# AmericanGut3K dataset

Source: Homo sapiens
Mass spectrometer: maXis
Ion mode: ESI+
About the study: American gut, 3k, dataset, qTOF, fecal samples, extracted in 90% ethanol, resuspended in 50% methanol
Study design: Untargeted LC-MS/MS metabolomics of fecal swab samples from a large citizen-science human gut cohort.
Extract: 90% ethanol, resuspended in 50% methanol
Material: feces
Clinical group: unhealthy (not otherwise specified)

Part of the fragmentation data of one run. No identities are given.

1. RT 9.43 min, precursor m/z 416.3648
strong (>30%): 151.0759 416.3655
medium (5-30%): 150.0679 152.0812 177.0900 191.1066
weak (<5%): 122.0716 149.0965 192.1097 205.1234 219.1360

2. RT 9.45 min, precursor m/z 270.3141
strong (>30%): 99.1108 135.1178 143.9185 204.1749 226.1519

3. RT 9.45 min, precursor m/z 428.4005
strong (>30%): 83.0836 97.1015 137.0526 163.0695 165.0907 166.0927 167.0674 175.1157 193.0200 205.8011 206.0976 220.1683 228.1618 277.1408 337.3275 362.8195 380.3676 381.3987 385.3435 401.8405

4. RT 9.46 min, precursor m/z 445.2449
strong (>30%): 443.3321 445.2433
medium (5-30%): 139.0712 167.0526 231.2482 283.1459 321.1770 341.1956 399.1641 399.2336 425.7991 443.1642 443.2365 443.2807
weak (<5%): 402.9366 403.3068

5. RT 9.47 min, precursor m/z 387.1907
strong (>30%): 341.1917 385.2554 385.2934
medium (5-30%): 90.9781 111.1136 205.1603 223.0731 247.2534 311.1798 322.2876 340.3616 377.4658 380.7528

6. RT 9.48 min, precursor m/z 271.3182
strong (>30%): 111.0795 169.0493 188.8472 230.1433 268.2607

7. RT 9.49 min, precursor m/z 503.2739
strong (>30%): 408.8266 457.2806 501.3439
medium (5-30%): 121.0294 125.0962 138.0097 169.1236 233.1799 235.8160 240.2660 268.2513 273.1894 357.2625 445.2514 463.4077 500.3716 500.4716 500.5178 501.1779

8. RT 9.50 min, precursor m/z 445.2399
strong (>30%): 443.3422 445.2414
medium (5-30%): 123.0777 133.0921 163.0724 221.1149 231.1703 248.9100 264.1972 271.1570 341.1995 357.0815 361.0064 399.2229 427.3727 429.3591 443.2951
weak (<5%): 151.0582 165.0908 300.1420 354.2263

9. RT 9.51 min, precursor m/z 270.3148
strong (>30%): 270.3174
medium (5-30%): 85.0968 88.0795
weak (<5%): 161.1250 241.0464 245.9425 251.1350

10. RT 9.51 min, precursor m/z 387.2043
strong (>30%): 387.2004
medium (5-30%): 197.2206 339.3509 341.1909 385.1898 385.2606
weak (<5%): 101.0995 173.1389 205.0875 225.0445 283.1497 339.2392 342.1795 384.2383 384.4587

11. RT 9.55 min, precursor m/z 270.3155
strong (>30%): 270.3178
medium (5-30%): 85.1011 111.1042 253.1785

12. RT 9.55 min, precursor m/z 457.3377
strong (>30%): 457.3392
medium (5-30%): 81.0680 130.0626 157.1026 167.1471 190.9015 206.9214 239.1138 248.1132 271.1170 383.2448 390.2806 415.2277 426.7868 436.4132 455.3161 455.3633

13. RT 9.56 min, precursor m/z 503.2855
strong (>30%): 503.2835
medium (5-30%): 87.0531 205.1979 214.2197 283.2734 399.2317 457.2886 458.2772 501.3362 501.3825
weak (<5%): 185.0976 249.0837 319.2112 353.9804 357.1941 410.1119 411.2685 412.2691 443.2497 449.2103 481.8124 483.3401 485.3431 500.4403 501.4730

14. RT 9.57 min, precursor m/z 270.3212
strong (>30%): 85.1018 137.0494 225.0998

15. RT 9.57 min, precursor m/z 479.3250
strong (>30%): 98.9843 479.3266
medium (5-30%): 100.9865 123.1133 214.8775 229.2345 256.2668 257.2679 267.1713 311.1224 393.1722 435.3691 436.3588 476.2888
weak (<5%): 89.0596 97.0954 122.0760 165.9214 200.0701 221.8918 226.2455 228.2301 285.1448 328.3482 431.3424 476.5107 477.3282

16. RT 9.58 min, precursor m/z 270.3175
strong (>30%): 270.3171
medium (5-30%): 121.1055 207.8073

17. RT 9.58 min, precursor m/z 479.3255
strong (>30%): 98.9834 479.3289
medium (5-30%): 80.9758 113.1382 116.9920 117.0879 197.1500 256.2623 267.1710 268.1773 284.2904 305.2389 311.1309 435.3584
weak (<5%): 124.9379 216.1205 228.2331 253.0427 309.1418 354.3805 360.2089 422.2004 436.3618 437.3580 463.2368 477.2694

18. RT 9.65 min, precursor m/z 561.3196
strong (>30%): 559.3898 561.3263
medium (5-30%): 85.1002 124.0870 173.0959 175.1291 282.2756 310.3126 479.3324 543.4718 545.4919
weak (<5%): 98.9844 117.0853 125.0705 207.1361 211.2372 264.3326 268.2592 365.1628 367.1992 445.2583 515.3172 516.3251 544.4930 558.3744 558.4921 559.4907 559.5170

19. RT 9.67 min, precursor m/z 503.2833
strong (>30%): 503.2833
medium (5-30%): 339.2919 353.2212 411.2775 457.2704 458.2753 500.4522 501.3306 501.3638
weak (<5%): 107.0874 133.0851 149.1309 159.1182 225.0439 244.8516 337.2274 438.1869 443.3350 445.2472 455.9252 457.2265 483.2762

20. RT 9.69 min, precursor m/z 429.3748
strong (>30%): 165.0905 427.3041 429.3765
medium (5-30%): 135.0662 145.0986 161.0919 164.0828 166.0982 175.0703 175.1101 175.1452 176.1091 177.0939 191.1039 203.1076 205.1221 233.1609 243.0747 254.0516 375.2138 383.3629
weak (<5%): 95.0868 109.0981 163.1050 372.2451 373.2830 373.3172 386.9743

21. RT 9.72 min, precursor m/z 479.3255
strong (>30%): 98.9836 479.3223
medium (5-30%): 112.8750 124.9358 267.1648 268.1686 298.1617 311.1317 399.2810 435.3319 435.3692 477.3896
weak (<5%): 257.0746 312.9650 416.9716 419.2067 424.5154 476.3188

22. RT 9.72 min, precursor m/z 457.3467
strong (>30%): 457.3413
medium (5-30%): 411.2735 455.1876 455.3401 455.4201
weak (<5%): 120.9644 154.0013 303.1975 311.1875 321.8649 379.7859 415.2086 454.9734

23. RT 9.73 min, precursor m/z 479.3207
strong (>30%): 98.9839 479.3242
medium (5-30%): 267.1756 311.1325 435.3644
weak (<5%): 90.9718 109.1020 116.9877 124.9342 127.1187 146.9094 175.1390 228.2570 230.1387 238.1261 239.1493 312.1360 361.2743 436.3455 461.3815 477.2852 477.4079

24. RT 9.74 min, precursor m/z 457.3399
strong (>30%): 457.3458
medium (5-30%): 236.2015 289.1579 415.2056 416.1497 455.3281
weak (<5%): 163.1396 208.0943 223.1122 314.0482 318.9897 322.2444 357.1815 383.2180 411.2723 455.2508 455.2859

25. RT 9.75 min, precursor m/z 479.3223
strong (>30%): 98.9840 479.3228
medium (5-30%): 267.1718 311.1374 435.3707 437.3569
weak (<5%): 89.0526 100.9886 143.0900 256.2656 265.1509 308.2000 311.0501 311.2891 373.2385 436.2101 436.3659 440.9840 463.4301 477.4091

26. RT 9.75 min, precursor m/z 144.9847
strong (>30%): 121.9658
medium (5-30%): 131.9602

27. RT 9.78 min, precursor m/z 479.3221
strong (>30%): 98.9850 479.3238
medium (5-30%): 116.9930 124.9371 267.1732 311.1396 435.3582 436.3600 477.2779
weak (<5%): 123.1149 142.9474 149.0195 221.0635 223.0676 253.0216 255.2070 312.1348 405.1751 435.3110 440.2019 462.3738 470.1366

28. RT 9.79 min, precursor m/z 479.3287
strong (>30%): 98.9837 479.3238
medium (5-30%): 116.9947 124.9341 267.1699 311.1372 435.3621 436.3499
weak (<5%): 80.9479 85.0979 88.0470 98.9468 201.1264 223.0645 233.0357 315.0955 315.1409 410.3228 419.2492 477.4177

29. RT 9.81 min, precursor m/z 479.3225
strong (>30%): 98.9854 479.3236
medium (5-30%): 85.0996 116.9610 116.9963 124.9372 267.1789 309.1379 421.1649 435.3574 436.3688 437.3512 449.1208 477.3167
weak (<5%): 142.9424 266.1960 267.7306 272.9769 275.2001 311.1357 415.2576 435.3073

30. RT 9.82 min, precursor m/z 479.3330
strong (>30%): 98.9838
medium (5-30%): 85.1013 92.0570 116.9949 124.9370 142.9530 267.1707 311.1322 340.1614 435.3498 436.3623 477.4232
weak (<5%): 87.0438 203.1317 227.2053 254.9850 256.2581 274.2420 283.1834 312.9331 419.2413 465.3755 476.1843

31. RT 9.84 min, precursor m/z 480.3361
strong (>30%): 98.9848 267.1606 311.1264 321.1382 480.3316
medium (5-30%): 85.1040 100.9837 107.0663 116.9942 123.0830 124.9276 147.1151 190.0438 193.0347 227.2054 268.1752 379.1619 432.3442 477.8195 478.1239

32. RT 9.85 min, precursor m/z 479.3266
strong (>30%): 98.9830 479.3234
medium (5-30%): 124.9363 267.1697 435.3691
weak (<5%): 87.0402 95.0817 97.0674 116.9969 228.1460 228.2315 268.1688 270.2576 284.2690 299.3055 311.1344 311.3004 312.1337 387.0182 435.2654 474.2338 477.2874 477.4275

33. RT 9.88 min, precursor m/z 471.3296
strong (>30%): 471.3263
medium (5-30%): 117.9576 121.0974 135.1124 283.1778 302.0400 304.3069 357.2469 468.2601 468.4171 469.1748 469.2148 469.4093
weak (<5%): 402.9202 423.3265

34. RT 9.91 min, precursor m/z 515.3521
strong (>30%): 515.3565
medium (5-30%): 98.9794 242.2746 267.1702 283.2575 327.2010 347.1033 469.3629 512.4474 513.3860 513.4940
weak (<5%): 116.9921 162.9919 191.1588 209.1509 264.2610 312.8356 371.2365 435.3240 472.9799 479.3317 495.2387 510.3599 512.2379 512.3737 512.4962

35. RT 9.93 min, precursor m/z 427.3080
strong (>30%): 427.3050
medium (5-30%): 222.0692 257.2286 367.1055 424.4515 425.4579
weak (<5%): 126.0526 177.0562 191.0673 289.2799 368.0883 425.2259 425.2877

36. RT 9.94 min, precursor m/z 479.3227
strong (>30%): 98.9828 479.3270
medium (5-30%): 114.1388 116.9984 267.1759 311.1305 446.1348 476.4285 477.4106
weak (<5%): 124.9377 125.0734 191.1413 268.1765 268.2639 283.1075 302.1742 311.0832 312.1361 412.0788 435.3647 436.0931 436.3616

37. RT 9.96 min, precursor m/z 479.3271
strong (>30%): 479.3222
medium (5-30%): 98.9849 124.9415 267.1732 311.1370
weak (<5%): 113.1119 116.9957 140.9741 175.0020 190.9012 283.1675 308.9690 311.9084 312.1453 321.1599 339.3080 391.1383 421.2127 435.3702 436.3775 437.3738 459.1362 476.2237 477.4000 477.7935

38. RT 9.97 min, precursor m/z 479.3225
strong (>30%): 98.9846 479.3237
medium (5-30%): 124.9357 267.1767 311.1377 435.3647 436.3584 477.3917
weak (<5%): 116.9970 136.8422 161.1004 203.1294 209.1018 231.0006 255.2810 308.1920 309.6838 311.0824 312.1399 341.2816 359.2227 363.1709 381.3310 436.9563 437.3424 439.3297 476.3595 477.3233

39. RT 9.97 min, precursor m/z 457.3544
strong (>30%): 173.0029 253.0029 373.1864 432.5152 436.8701 443.4099 453.0668 454.2633 455.1821 455.2244 455.3306

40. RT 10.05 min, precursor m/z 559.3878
strong (>30%): 559.3828
medium (5-30%): 190.9047 203.1342 556.5336 557.4222
weak (<5%): 81.0308 117.0893 141.0547 206.9214 222.9776 244.1640 283.2624 284.2689 311.2918 376.0302 394.2143 394.2772 469.3311 498.4268 500.9887 510.5425 511.4013 515.3362 516.3314 541.3914 556.3571 556.8799 557.5088

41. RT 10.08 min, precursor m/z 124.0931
strong (>30%): 83.0578 107.0613

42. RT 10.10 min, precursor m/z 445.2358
strong (>30%): 445.2408
medium (5-30%): 399.2423 443.3125
weak (<5%): 80.9496 137.0954 234.0822 283.2616 325.2750 371.2241 377.0223 400.2342 401.2466 404.9733

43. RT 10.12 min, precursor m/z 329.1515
strong (>30%): 90.9771 129.0683 142.1240 162.0517 171.1419 190.9001 194.1561 214.8807 278.0234 282.9999 283.1526 287.3025 310.2758 310.3115 327.1966 327.2834

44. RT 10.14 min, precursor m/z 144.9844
strong (>30%): 121.9662
medium (5-30%): 131.9602 144.9813
weak (<5%): 121.9405

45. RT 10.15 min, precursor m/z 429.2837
strong (>30%): 427.3029
medium (5-30%): 90.9742 95.0895 99.1142 119.0834 120.9658 135.0785 175.1094 190.9721 395.2214 427.1960
weak (<5%): 80.9443 295.1521 342.2305 409.1937 427.1473

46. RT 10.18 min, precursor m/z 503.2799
strong (>30%): 503.2825
medium (5-30%): 457.2902 501.2538 501.3413
weak (<5%): 88.0446 266.9434 319.8594 356.8196 369.2206 412.2722 438.1982 458.2590 464.0292 501.3018 501.3823

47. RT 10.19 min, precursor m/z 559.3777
strong (>30%): 559.3817
medium (5-30%): 87.0451 111.0821 143.1038 203.1306 251.1136 262.1755 280.2584 283.0439 304.0837 403.0726 458.2815 480.3318 499.4039 515.3128 516.3258 516.3570 518.3431 530.3176 556.3718 556.4332 556.4693 556.5124 557.3679
weak (<5%): 240.2328 322.9844 513.3721 557.3224

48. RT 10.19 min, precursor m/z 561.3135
strong (>30%): 559.3836 559.5163
medium (5-30%): 87.0457 140.0448 184.0707 205.1972 216.9606 236.1581 265.2692 272.2060 282.2852 310.3034 363.1273 389.6693 393.2173 458.2627 479.3378 500.2709 515.3192 516.3187 545.3111 557.6057 559.4767
weak (<5%): 385.2383 519.2202 543.4744 559.1512

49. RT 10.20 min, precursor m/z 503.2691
strong (>30%): 98.9848 111.1193 166.9818 177.1121 217.1236 389.2473 399.2315 411.2799 437.1926 457.2748 500.3307 501.3191 501.3593
medium (5-30%): 168.0737 311.2857 341.1883 373.2267 458.2786

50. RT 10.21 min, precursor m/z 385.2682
strong (>30%): 383.2829 385.2666
medium (5-30%): 85.0995 88.0473 97.0979 177.0872 207.1756 367.3339

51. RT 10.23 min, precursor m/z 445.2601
strong (>30%): 341.1952 399.2335 400.2256 443.2943 443.3309
medium (5-30%): 107.9661 110.0213 119.0840 164.0933 242.2939 382.9572 398.7860 401.2336 412.3126 414.9095 427.2962 436.5191 443.2102 443.3868
